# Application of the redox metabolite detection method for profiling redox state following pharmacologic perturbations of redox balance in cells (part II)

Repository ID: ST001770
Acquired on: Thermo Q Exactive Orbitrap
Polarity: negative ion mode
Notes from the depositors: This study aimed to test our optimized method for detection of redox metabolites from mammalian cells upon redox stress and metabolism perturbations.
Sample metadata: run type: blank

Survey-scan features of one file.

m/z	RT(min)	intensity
409.167	7.56	1.5e4
254.221	7.56	1.5e4
183.066	7.56	1.3e4
228.938	7.56	1.3e4
370.873	7.56	1.3e4
93.019	7.60	1.9e4
213.077	7.60	1.9e4
353.876	7.60	1.6e4
223.109	7.60	1.6e4
341.207	7.60	1.3e4
305.995	7.63	2.9e4
118.051	7.63	2.0e4
183.139	7.63	1.6e4
167.108	7.63	1.5e4
307.996	7.63	1.4e4
371.967	7.67	3.0e4
88.040	7.67	2.7e4
264.909	7.67	2.5e4
227.129	7.67	2.3e4
368.871	7.67	2.2e4
362.854	7.67	2.2e4
173.118	7.67	2.1e4
213.143	7.67	2.0e4
159.103	7.67	1.9e4
124.040	7.67	1.7e4
332.959	7.67	1.7e4
96.009	7.67	1.6e4
221.082	7.67	1.5e4
611.946	7.67	1.5e4
376.861	7.67	1.5e4
337.331	7.67	1.5e4
86.025	7.67	1.3e4
492.872	7.67	1.3e4
238.889	7.71	2.7e4
298.047	7.71	2.1e4
344.877	7.71	1.9e4
304.902	7.71	1.7e4
291.161	7.71	1.6e4
426.861	7.71	1.5e4
199.098	7.74	2.8e4
